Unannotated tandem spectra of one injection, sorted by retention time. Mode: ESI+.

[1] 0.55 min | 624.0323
strong (>30%): 622.0287
medium (5-30%): 477.9871 540.0038

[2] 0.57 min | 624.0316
strong (>30%): 622.0287
medium (5-30%): 477.9873 540.0043

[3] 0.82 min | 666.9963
strong (>30%): 622.0286
medium (5-30%): 192.9460 198.0263 242.0645 259.9652 333.9455 343.9541 351.9555 395.9565 468.8325 477.9901 519.9698 520.0167 523.0339 534.8925 540.0022 571.7603 602.0252 602.0865 620.9367 622.1126 623.0300

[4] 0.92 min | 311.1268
strong (>30%): 152.0384 170.0480 188.0568 198.0421 216.0534
medium (5-30%): 114.0894 153.0359 156.0074 159.0612 170.0231 171.0549 189.0628 197.0821 198.0921 199.0446 199.0992 206.0987 216.0876 217.0793 234.0640 235.0722 299.1069

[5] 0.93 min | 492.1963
strong (>30%): 172.0434 190.0546 208.0644 266.0306 283.1318 284.0399 285.1272 302.0517 303.1377 379.1138
medium (5-30%): 152.0398 170.0479 173.0439 191.0555 265.1200 266.1218 282.0662 284.1375 286.1283 301.1417 380.1155 397.1240

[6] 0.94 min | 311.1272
strong (>30%): 170.0483 198.0438 216.0537
medium (5-30%): 114.0909 141.0539 150.0677 152.0395 153.0392 158.8341 159.0581 171.0518 186.0228 188.0614 198.0922 199.0462 199.1009 206.0729 217.0546 234.0632 234.0879 281.0913 282.0977

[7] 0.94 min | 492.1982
strong (>30%): 172.0442 190.0540 208.0662 265.1209 266.0312 283.1329 284.0392 285.1278 301.1426 302.0496 303.1374 379.1139 397.1228
medium (5-30%): 152.0378 170.0487 173.0445 191.0570 265.9913 284.1354 286.1345 304.1414 380.1170

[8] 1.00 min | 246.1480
strong (>30%): 136.0724 151.0747 152.0382 170.0476
medium (5-30%): 80.8997 114.0900 115.0921 116.0346 124.0032 133.0629 135.0727 142.0685 150.9725 153.0433 160.0790 161.0785 171.0482 174.0412 188.0598 189.0618 199.1126 206.0735

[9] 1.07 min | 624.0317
strong (>30%): 622.0289
medium (5-30%): 477.9877 540.0052
weak (<5%): 558.0154

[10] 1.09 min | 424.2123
strong (>30%): 198.0435 216.0535
medium (5-30%): 152.0372 170.0481 199.0457 217.0577 234.0646 311.1270 329.1379
weak (<5%): 188.0581

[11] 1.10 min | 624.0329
strong (>30%): 622.0285
medium (5-30%): 477.9890 540.0046
weak (<5%): 558.0153

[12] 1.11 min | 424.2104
strong (>30%): 198.0431 216.0541
medium (5-30%): 152.0370 170.0501 199.0466 217.0572 234.0643 311.1278

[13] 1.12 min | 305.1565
strong (>30%): 142.0688 151.0744 170.0478 199.1131 305.1555
medium (5-30%): 114.0911 116.0318 133.0633 136.0444 149.0248 150.9919 152.0372 152.0818 160.0812 162.0796 188.0595 190.0560 190.1061 206.0690 265.1214 283.1303 284.1356

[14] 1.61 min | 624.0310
strong (>30%): 622.0286
medium (5-30%): 540.0044
weak (<5%): 477.9874

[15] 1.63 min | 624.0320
strong (>30%): 622.0287
medium (5-30%): 540.0042
weak (<5%): 477.9879

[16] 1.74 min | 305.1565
strong (>30%): 305.1555
medium (5-30%): 107.0937 112.9880 114.0936 125.0323 133.1230 134.9617 147.1164 159.1097 170.0590 171.1175 179.1295 180.8629 198.9673 210.8773 222.9671 229.8943 234.9032 241.1932 249.1294 260.2765 262.9448

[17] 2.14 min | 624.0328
strong (>30%): 622.0287
medium (5-30%): 540.0044
weak (<5%): 477.9880

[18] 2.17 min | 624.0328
strong (>30%): 622.0280
medium (5-30%): 477.9878 540.0043
weak (<5%): 558.0139

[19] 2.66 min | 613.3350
strong (>30%): 613.3351
medium (5-30%): 108.0498 123.0840 155.0812 157.0953 175.0270 181.0835 191.1035 242.1172 251.1447 255.1073 261.9306 296.1925 309.1346 309.9328 313.1584 341.2134 354.2043 387.2036 414.1501 447.7997 451.0698

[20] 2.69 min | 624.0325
strong (>30%): 622.0292
medium (5-30%): 477.9886 540.0055
weak (<5%): 558.0167

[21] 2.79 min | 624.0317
strong (>30%): 622.0285
medium (5-30%): 477.9879 540.0046
weak (<5%): 558.0139

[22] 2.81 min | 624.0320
strong (>30%): 622.0285
medium (5-30%): 540.0039
weak (<5%): 477.9864

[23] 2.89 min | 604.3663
strong (>30%): 102.0679 110.0708 113.0585 123.0473 133.0854 177.1112
medium (5-30%): 138.0654 144.0813 155.0995 161.9668 175.0991 185.0827 209.1072 238.8912 240.0324 261.1597 311.1509 339.1660 373.0586 387.1985 601.3518 601.8237

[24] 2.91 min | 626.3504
strong (>30%): 623.0332
medium (5-30%): 133.0851 478.9889 540.0030 541.0100 559.0204 622.0300 624.0372 626.3481
weak (<5%): 177.1108 393.9708 416.9713 476.9953

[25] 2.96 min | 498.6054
strong (>30%): 102.0675 122.0651 133.0848 144.0740 349.1713
medium (5-30%): 97.8932 121.0613 134.0856 147.0345 160.0438 165.0584 171.0325 177.1133 197.0754 217.7534 230.9535 287.1492 288.0222 304.0644 402.7015 435.2139 438.2482

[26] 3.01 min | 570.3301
strong (>30%): 102.0647 133.0847 144.0758 177.1126
medium (5-30%): 124.0808 125.0013 129.1013 137.0458 160.0414 166.0894 172.0498 184.0726 188.1048 254.1478 299.1693 311.2080 325.1622 326.1726 349.1821 431.5289 481.2613 548.3173

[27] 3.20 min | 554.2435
strong (>30%): 554.2460
medium (5-30%): 99.0591 121.1011 130.0880 145.0656 157.0131 178.0378 181.0819 209.0830 223.0903 249.0969 253.1408 282.0738 293.1353 307.8403 312.1499 315.8857 319.1905 325.1609 478.8018 518.2250 536.2307

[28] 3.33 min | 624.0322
strong (>30%): 622.0283
medium (5-30%): 540.0045
weak (<5%): 477.9877 558.0135

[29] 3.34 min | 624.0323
strong (>30%): 622.0283
medium (5-30%): 477.9878 540.0051
weak (<5%): 558.0143

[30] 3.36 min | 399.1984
strong (>30%): 204.0319 206.0290 220.0257
medium (5-30%): 115.9603 121.0591 130.0154 141.0477 157.9684 169.0627 170.0661 172.9949 176.0380 192.0321 205.0374 207.0321 209.0778 221.0348 222.0223 223.0181 267.9938 269.9936 321.2056

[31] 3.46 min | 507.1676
strong (>30%): 133.0642 134.0668 189.0215 207.0334 225.0428 243.0528 375.1059
medium (5-30%): 105.0669 174.9902 184.0725 221.1161 226.0452 244.0584 246.9819 282.0689 283.0654 314.0645 337.2011 339.0901 357.0999 376.1092 505.2620

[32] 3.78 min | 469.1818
strong (>30%): 319.1140 469.1812
medium (5-30%): 123.0388 133.0642 137.0320 139.0052 180.9754 181.0796 182.0869 185.0791 271.9493 288.7144 291.1547 295.1707 297.1329 297.1719 301.1083 313.2242 314.1783 378.7294 437.1091 454.1530

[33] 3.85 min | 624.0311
strong (>30%): 622.0288
medium (5-30%): 540.0045
weak (<5%): 477.9888 558.0155

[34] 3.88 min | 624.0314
strong (>30%): 622.0284
medium (5-30%): 477.9879 540.0049 558.0148
weak (<5%): 475.9914

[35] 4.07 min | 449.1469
strong (>30%): 337.0222 393.0844
medium (5-30%): 163.0163 175.0156 181.0270 187.0144 260.9921 338.0216 394.0877
weak (<5%): 98.9851 147.1183 159.1124 227.0485 337.0744 395.1002

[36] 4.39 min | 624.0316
strong (>30%): 622.0281
medium (5-30%): 477.9880 540.0048
weak (<5%): 393.9691 455.9852 558.0142

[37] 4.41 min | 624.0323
strong (>30%): 622.0287
medium (5-30%): 540.0050
weak (<5%): 477.9883 558.0157

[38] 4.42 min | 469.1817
strong (>30%): 133.0648 319.1155 469.1816
medium (5-30%): 140.0662 151.0801 162.0798 177.0474 179.1058 183.0646 235.1311 237.1543 256.2581 265.2516 279.1171 296.1312 317.0919 320.1165 321.1281 333.1982 353.1953 355.1630 430.2873

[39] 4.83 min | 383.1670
strong (>30%): 175.0135 331.1292
medium (5-30%): 121.0593 129.0671 134.0721 140.9950 147.0370 147.1155 148.9304 160.9266 191.0075 227.0454 231.0769 245.0554 249.9431 268.9290 273.9164 275.0688 313.2050 331.2153 361.0981 380.8058

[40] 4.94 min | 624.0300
strong (>30%): 622.0261
medium (5-30%): 477.9863 540.0025
weak (<5%): 475.9900 558.0127

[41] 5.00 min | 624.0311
strong (>30%): 622.0285
medium (5-30%): 477.9874 540.0044 558.0153
weak (<5%): 393.9693

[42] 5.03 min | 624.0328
strong (>30%): 622.0291
medium (5-30%): 540.0046
weak (<5%): 477.9878 558.0152

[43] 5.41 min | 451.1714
strong (>30%): 451.1719
medium (5-30%): 110.0703 151.1119 166.0389 170.1157 184.0699 216.0588 218.8669 247.0792 256.8982 279.0694 282.2761 295.1591 295.2495 311.2570 311.2864 322.6913 359.2468 366.1478 389.3129 448.9874 449.3750

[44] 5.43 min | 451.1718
strong (>30%): 451.1707
medium (5-30%): 139.1203 156.9835 165.0926 167.0010 211.0632 240.0683 253.1083 266.1623 282.2776 296.0562 311.2603 312.2525 313.2738 331.1805 339.2141 342.0517 346.0336 346.9179 363.2478 378.2580 430.2093

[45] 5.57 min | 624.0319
strong (>30%): 622.0294
medium (5-30%): 477.9881 540.0050
weak (<5%): 558.0138

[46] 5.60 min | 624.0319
strong (>30%): 622.0289
medium (5-30%): 540.0043 558.0140
weak (<5%): 477.9876

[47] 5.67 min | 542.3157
strong (>30%): 104.1053 483.2424
medium (5-30%): 146.9795 337.2695 484.2446 542.3144

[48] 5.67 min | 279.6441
strong (>30%): 104.1047 112.9886 118.9183 136.9289 154.9407 162.9454 184.0707
medium (5-30%): 124.9972 130.9990 135.9231 158.0347 163.0149 163.9520 166.0616 172.9474 180.9557 181.0231 192.9555 198.9643 210.9675 228.9772 240.0930

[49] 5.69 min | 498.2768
strong (>30%): 313.2702
medium (5-30%): 98.9819 155.0081 173.0185 314.2731 326.2643
weak (<5%): 239.2335

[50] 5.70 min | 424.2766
strong (>30%): 252.2646
medium (5-30%): 124.0119 155.0075 253.2678 270.2749 271.2793 350.2391 406.2599 424.2736
weak (<5%): 132.0255 198.0497 202.1408 332.2266

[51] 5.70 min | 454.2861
strong (>30%): 313.2690
medium (5-30%): 95.0837 109.0991 239.2340 257.2438 282.2737 311.2523 314.2724
weak (<5%): 137.1260 280.2629

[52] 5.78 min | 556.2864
strong (>30%): 157.0486 185.0793 257.1364 266.1520
medium (5-30%): 109.1000 120.9150 140.0673 142.0229 144.0383 149.0566 155.1059 155.1251 171.0655 179.0500 184.0348 199.0964 213.1117 278.1158 285.1703 336.1558 380.1458 382.1513

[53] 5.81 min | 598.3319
strong (>30%): 184.0727 339.2892
medium (5-30%): 98.9843 124.9986 155.0086 166.0633 173.0183 185.0766 222.0884 261.0373 265.2500 268.0945 282.1084 284.0865 340.1141 340.2922 396.1842
weak (<5%): 111.0799 191.1795 327.1067 335.0658 440.1991

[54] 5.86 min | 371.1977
strong (>30%): 175.0151 315.1346
medium (5-30%): 111.0778 128.0625 134.1090 140.0683 176.0200 204.9763 229.0654 231.0786 247.9367 256.1247 260.0734 270.8787 313.1647 316.1405
weak (<5%): 147.1172 161.0617 161.9610 187.0151 257.9571 328.9488

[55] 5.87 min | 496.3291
strong (>30%): 184.0699
medium (5-30%): 104.1041 124.9970 185.0728 496.3286
weak (<5%): 313.2662

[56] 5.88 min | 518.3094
strong (>30%): 104.1038 459.2377
medium (5-30%): 146.9784 184.0683 313.2657 314.2685 460.2408 478.3168 518.3099

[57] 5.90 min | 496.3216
strong (>30%): 104.1024 184.0674
medium (5-30%): 124.9942 166.0548 185.0680 258.0979 313.2587 478.3061 496.3182

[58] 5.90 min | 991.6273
strong (>30%): 496.3186 497.3201
medium (5-30%): 104.1017 184.0653 478.3063 498.3216 991.6268

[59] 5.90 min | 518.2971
strong (>30%): 104.1013 459.2262
medium (5-30%): 146.9745 184.0639 313.2583 460.2289 518.2970
weak (<5%): 314.2608

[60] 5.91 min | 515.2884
strong (>30%): 104.1015 459.2261
medium (5-30%): 146.9743 162.9380 184.0650 313.2582 460.2288 478.3058
weak (<5%): 515.2873

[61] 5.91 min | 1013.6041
strong (>30%): 104.1012 459.2255 518.2963
medium (5-30%): 460.2279 496.3149 519.2993 520.3037 1013.6040
weak (<5%): 515.2902

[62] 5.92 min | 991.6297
strong (>30%): 496.3190
medium (5-30%): 104.1020 184.0656 478.3069 497.3209
weak (<5%): 991.6280

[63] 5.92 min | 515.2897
strong (>30%): 104.1018 459.2274
medium (5-30%): 146.9743 313.2589 460.2305 478.3073
weak (<5%): 162.9396 184.0642

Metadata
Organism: Homo sapiens
MS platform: maXis
Sample: material: gastrointestinal mucosal biopsy or stool; method: organic extract, maXis
Data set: Human dataset
